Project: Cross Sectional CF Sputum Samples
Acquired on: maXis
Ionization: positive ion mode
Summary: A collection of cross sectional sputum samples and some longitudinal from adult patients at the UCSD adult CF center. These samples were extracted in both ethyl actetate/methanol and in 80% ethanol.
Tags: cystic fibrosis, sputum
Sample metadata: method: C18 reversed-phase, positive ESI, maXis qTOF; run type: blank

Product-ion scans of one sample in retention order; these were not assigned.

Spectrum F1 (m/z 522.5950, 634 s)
68.0910 <7> / 90.9578 <7> / 128.0653 <8> / 133.0722 <8> / 158.9613 <7> /
160.0234 <5> / 162.9803 <8> / 173.0804 <7> / 233.2818 <6> / 242.0715 <6> /
260.9438 <5> / 270.2711 <6> / 270.3056 <9> / 284.3362 <6> / 311.2912 <5> /
337.9591 <5> / 354.3914 <5> / 419.1312 <6> / 459.7384 <6> / 480.5123 <16> /
481.4999 <5> / 522.5925 <100>

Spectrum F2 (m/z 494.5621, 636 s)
123.0266 <2> / 134.9872 <5> / 152.0547 <2> / 158.9514 <4> / 184.8773 <2> /
195.9593 <2> / 204.9802 <3> / 231.0706 <2> / 234.0112 <3> / 242.2709 <4> /
244.8364 <2> / 253.9172 <3> / 270.3061 <4> / 285.0642 <2> / 287.8401 <2> /
312.1793 <3> / 318.8496 <2> / 331.9488 <2> / 346.0508 <3> / 417.3100 <2> /
451.3630 <2> / 494.5626 <100>

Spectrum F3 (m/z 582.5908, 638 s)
97.0811 <11> / 124.0676 <10> / 139.0342 <9> / 174.9848 <9> / 176.0513 <12> /
187.1307 <10> / 216.9130 <15> / 265.9974 <11> / 280.9010 <11> / 281.2210 <9> /
281.2850 <25> / 282.2709 <100> / 295.9988 <8> / 297.2862 <9> / 299.2989 <10> /
300.3054 <13> / 310.3243 <8> / 322.9989 <9> / 341.8298 <9> / 343.2279 <11> /
410.7657 <11> / 537.5272 <19>

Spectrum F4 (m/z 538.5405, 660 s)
183.1623 <17> / 190.0067 <21> / 201.0437 <19> / 208.8812 <18> / 216.9096 <19> /
219.2764 <15> / 233.0150 <28> / 253.9491 <15> / 255.2866 <17> / 272.9745 <14> /
274.8796 <15> / 281.2834 <65> / 282.2701 <100> / 283.2529 <15> / 283.2793 <29> /
299.2993 <24> / 301.3008 <16> / 327.9877 <17> / 448.7108 <16> / 492.5495 <23> /
536.5880 <66> / 538.5358 <25>

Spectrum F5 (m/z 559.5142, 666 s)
90.9556 <14> / 132.9736 <13> / 133.0905 <13> / 134.9926 <14> / 160.0225 <12> /
162.0392 <20> / 166.0829 <15> / 185.8793 <15> / 196.8592 <15> / 206.0803 <13> /
220.9484 <12> / 226.9426 <26> / 230.9799 <12> / 231.0827 <16> / 243.9278 <12> /
258.8990 <14> / 290.9479 <14> / 316.8541 <14> / 330.2630 <13> / 345.2783 <13> /
557.4318 <12> / 559.5117 <100>

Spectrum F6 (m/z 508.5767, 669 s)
103.9410 <12> / 107.9540 <15> / 108.1421 <13> / 158.1527 <12> / 162.0493 <13> /
176.0222 <12> / 176.0545 <37> / 184.8769 <15> / 211.0674 <15> / 216.9117 <12> /
238.2482 <14> / 252.2536 <12> / 282.1581 <12> / 295.0892 <14> / 303.1413 <12> /
345.0160 <12> / 362.9754 <13> / 367.1992 <13> / 381.3282 <13> / 382.3460 <11> /
447.2922 <13> / 508.5760 <100>

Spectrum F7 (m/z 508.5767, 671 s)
107.9520 <9> / 132.0809 <7> / 162.0391 <8> / 162.9801 <8> / 190.9984 <7> /
198.9904 <8> / 205.0570 <9> / 212.9953 <8> / 216.9039 <10> / 218.9170 <9> /
242.8454 <9> / 243.0499 <8> / 256.2542 <14> / 274.1019 <8> / 281.2839 <9> /
298.9917 <9> / 300.9991 <8> / 323.0484 <7> / 365.1260 <8> / 478.2102 <9> /
493.5552 <8> / 508.5748 <100>

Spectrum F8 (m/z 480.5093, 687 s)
89.0403 <13> / 106.9483 <16> / 140.9558 <10> / 158.9543 <10> / 160.0435 <12> /
176.0505 <10> / 188.1080 <12> / 216.9108 <12> / 218.9062 <14> / 226.9430 <24> /
228.2206 <11> / 230.2493 <10> / 233.0147 <12> / 236.9887 <12> / 252.8665 <10> /
257.2542 <14> / 269.0697 <10> / 288.9371 <10> / 303.6676 <12> / 337.0995 <11> /
478.2276 <13> / 480.5098 <100>

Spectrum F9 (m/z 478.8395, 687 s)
90.9571 <48> / 132.9735 <48> / 134.9872 <64> / 156.9823 <57> / 158.9499 <74> /
171.9941 <52> / 176.0275 <52> / 176.0527 <100> / 195.0003 <48> / 216.9109 <57> /
218.9111 <54> / 226.9383 <60> / 227.8723 <50> / 228.2146 <50> / 229.2278 <50> /
243.9371 <52> / 283.2812 <68> / 284.9768 <59> / 315.1225 <57> / 337.0998 <48> /
369.9241 <58> / 412.0997 <51>

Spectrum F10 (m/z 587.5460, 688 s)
82.9239 <8> / 90.9557 <9> / 139.0529 <8> / 147.0031 <9> / 159.9657 <11> /
162.0426 <9> / 176.0567 <8> / 177.9982 <8> / 189.0008 <9> / 211.9957 <7> /
216.9061 <15> / 226.9492 <9> / 249.9353 <8> / 267.1105 <8> / 281.9113 <11> /
284.9134 <7> / 321.9099 <10> / 349.8854 <11> / 362.1921 <9> / 440.9625 <8> /
457.3167 <8> / 587.5478 <100>

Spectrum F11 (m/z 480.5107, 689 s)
82.9268 <13> / 87.9630 <12> / 90.9568 <12> / 90.9739 <12> / 158.9527 <22> /
160.0185 <13> / 162.9846 <15> / 176.0554 <22> / 206.1033 <11> / 208.8826 <14> /
216.9153 <35> / 226.9433 <13> / 244.1454 <12> / 257.2608 <12> / 271.2266 <15> /
283.2648 <13> / 337.0967 <20> / 345.2342 <12> / 447.3810 <15> / 448.4328 <16> /
478.4368 <12> / 480.5081 <100>

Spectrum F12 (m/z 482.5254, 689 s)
102.0745 <13> / 126.0887 <13> / 162.0418 <13> / 176.0567 <13> / 189.1075 <17> /
198.8569 <18> / 210.0694 <13> / 218.9996 <15> / 226.2489 <13> / 229.2280 <14> /
239.1422 <15> / 246.0564 <15> / 253.3032 <15> / 254.2793 <18> / 256.2552 <37> /
268.2912 <15> / 325.1925 <13> / 326.3361 <15> / 348.9786 <13> / 477.2809 <14> /
480.5113 <100> / 482.5264 <41>

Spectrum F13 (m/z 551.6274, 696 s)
87.9556 <38> / 90.9587 <36> / 148.9185 <36> / 160.0161 <42> / 163.0761 <39> /
184.8775 <56> / 190.0070 <70> / 192.9129 <62> / 207.1550 <40> / 233.0170 <66> /
237.0992 <37> / 243.0533 <39> / 266.2795 <46> / 271.2725 <39> / 282.2720 <42> /
284.2831 <50> / 298.3345 <39> / 298.8821 <37> / 414.2661 <40> / 494.5628 <75> /
537.4995 <37> / 551.6319 <100>

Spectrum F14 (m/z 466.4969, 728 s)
88.0564 <8> / 91.0348 <7> / 116.0917 <8> / 124.0722 <9> / 134.9872 <7> /
155.1647 <9> / 160.0264 <8> / 160.9558 <7> / 162.9858 <9> / 180.9790 <8> /
184.8914 <8> / 189.0095 <8> / 192.9023 <8> / 228.2281 <8> / 231.0803 <8> /
242.2402 <19> / 243.2739 <7> / 256.2631 <10> / 256.2993 <8> / 426.0265 <8> /
464.2991 <7> / 466.4961 <100>

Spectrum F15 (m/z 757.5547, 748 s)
86.0812 <12> / 94.0568 <10> / 125.1508 <10> / 134.9899 <9> / 146.9658 <16> /
184.0611 <100> / 184.1030 <10> / 185.0600 <9> / 216.9159 <27> / 219.9278 <12> /
222.8799 <9> / 226.9426 <26> / 234.1700 <10> / 264.8415 <9> / 314.2770 <12> /
322.9922 <9> / 386.1699 <11> / 551.5060 <18> / 552.5038 <11> / 573.4754 <12> /
652.1101 <10> / 698.4858 <15>

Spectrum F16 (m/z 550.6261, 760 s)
127.1334 <10> / 133.0700 <10> / 173.0842 <10> / 176.0529 <16> / 206.8804 <9> /
216.9171 <19> / 224.1992 <9> / 226.9438 <9> / 233.0089 <9> / 240.9102 <10> /
244.8542 <11> / 266.2794 <9> / 282.3008 <10> / 288.0392 <9> / 296.9845 <10> /
298.3420 <12> / 321.7601 <9> / 327.1960 <9> / 442.0235 <9> / 451.8492 <9> /
508.5415 <11> / 550.6265 <100>

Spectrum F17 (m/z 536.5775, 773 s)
101.1048 <13> / 134.0030 <13> / 139.0672 <17> / 148.0272 <13> / 175.0007 <15> /
202.8940 <15> / 205.9798 <15> / 206.8864 <16> / 216.9156 <19> / 226.9485 <20> /
268.2950 <15> / 270.9521 <15> / 281.2870 <33> / 282.2782 <49> / 299.2948 <53> /
305.9313 <14> / 317.8749 <13> / 398.8037 <13> / 477.2122 <14> / 494.5324 <19> /
534.5822 <19> / 536.5739 <100>
